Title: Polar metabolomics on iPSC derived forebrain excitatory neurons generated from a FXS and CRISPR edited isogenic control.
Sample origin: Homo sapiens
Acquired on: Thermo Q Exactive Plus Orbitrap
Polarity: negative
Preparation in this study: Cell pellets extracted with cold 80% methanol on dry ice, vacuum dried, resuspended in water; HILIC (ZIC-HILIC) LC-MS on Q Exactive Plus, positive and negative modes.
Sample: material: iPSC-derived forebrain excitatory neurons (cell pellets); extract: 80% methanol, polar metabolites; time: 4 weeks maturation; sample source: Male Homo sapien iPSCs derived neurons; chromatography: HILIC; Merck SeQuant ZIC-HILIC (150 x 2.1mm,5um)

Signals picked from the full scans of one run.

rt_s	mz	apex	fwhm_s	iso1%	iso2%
598	200.173	3.1e4	12	-	-
600	72.008	3.6e4	19	-	-
600	103.039	3.1e4	9	-	-
600	250.057	3.1e4	10	-	-
601	96.965	1.4e5	9	-	-
601	152.001	1.3e5	41	-	-
601	78.960	8.0e4	9	-	-
601	534.805	5.3e4	30	-	-
601	526.825	5.0e4	35	-	-
601	128.071	3.8e4	70	-	-
601	437.177	3.6e4	41	-	-
603	177.041	5.9e4	15	-	-
603	532.842	5.1e4	50	-	-
603	227.068	4.3e4	4	-	-
603	220.084	3.9e4	4	-	-
603	289.033	3.8e4	15	-	-
603	138.970	3.1e4	9	-	-
604	428.847	5.5e4	52	-	-
604	131.043	3.5e4	23	-	-
604	361.089	3.4e4	12	-	-
604	267.066	3.3e4	22	-	-
604	122.975	3.3e4	9	-	-
604	259.013	4.2e4	15	-	-
606	192.066	3.7e4	9	-	-
607	135.029	2.4e5	13	-	-
607	184.001	7.4e4	16	-	-
607	258.978	5.2e4	12	-	-
607	356.955	3.7e4	10	-	-
609	201.078	1.9e5	28	-	-
609	402.995	1.8e5	10	13	-
609	138.066	1.7e5	23	-	-
609	188.057	1.5e5	26	-	-
609	108.055	1.3e5	38	-	-
609	147.030	1.3e5	26	-	-
609	162.078	1.2e5	26	-	-
609	138.030	1.1e5	26	-	-
609	176.046	9.8e4	26	-	-
609	96.055	9.6e4	38	-	-
609	229.084	9.3e4	12	-	-
609	164.082	8.7e4	28	-	-
609	226.073	8.5e4	10	-	-
609	243.100	8.3e4	13	-	-
609	135.019	8.0e4	16	-	-
609	242.105	7.7e4	19	-	-
609	176.057	7.4e4	26	-	-
609	94.040	7.2e4	9	-	-
609	232.084	7.2e4	9	-	-
609	201.089	7.1e4	10	-	-
609	144.019	6.8e4	15	-	-
609	253.084	6.7e4	4	-	-
609	207.088	6.4e4	25	-	-
609	218.104	6.0e4	13	-	-
609	252.100	5.8e4	8	-	-
609	188.082	5.3e4	13	-	-
609	187.073	5.3e4	25	-	-
609	153.066	4.9e4	9	-	-
609	269.116	4.8e4	9	-	-
609	246.100	4.7e4	7	-	-
609	257.116	4.6e4	25	-	-
609	93.045	4.5e4	23	-	-
609	187.081	4.3e4	13	-	-
609	131.060	4.2e4	12	-	-
609	294.111	4.1e4	9	-	-
609	158.126	4.1e4	58	-	-
609	282.111	4.0e4	16	-	-
609	258.100	4.0e4	6	-	-
609	259.095	3.9e4	4	-	-
609	126.019	3.6e4	16	-	-
609	133.991	3.6e4	7	-	-
609	141.030	3.5e4	6	-	-
609	273.111	3.4e4	4	-	-
609	532.827	3.3e4	58	-	-
609	126.030	3.1e4	15	-	-
609	254.105	3.1e4	19	-	-
610	203.093	1.0e5	26	-	-
610	139.006	8.6e4	55	-	-
610	135.067	8.1e4	35	-	-
610	176.082	7.0e4	28	-	-
610	423.162	6.0e4	35	-	-
610	84.019	5.0e4	19	-	-
610	188.093	4.9e4	29	-	-
610	207.014	4.1e4	12	-	-
610	197.057	4.0e4	12	-	-
610	106.980	3.6e4	50	-	-
612	325.184	1.4e5	46	-	-
612	198.917	1.2e5	79	-	-
612	74.992	9.0e4	20	-	-
612	365.086	8.7e4	10	-	-
612	527.958	3.7e4	23	-	-
613	144.056	2.3e5	36	-	-
613	198.078	2.3e5	29	-	-
613	202.073	2.3e5	28	-	-
613	133.040	2.0e5	28	-	-
613	146.071	1.9e5	26	-	-
613	117.020	1.6e5	6	-	-
613	210.078	1.6e5	28	-	-
613	164.046	1.4e5	28	-	-
613	120.019	1.4e5	26	-	-
613	183.067	1.4e5	26	-	-
613	178.061	1.2e5	25	-	-
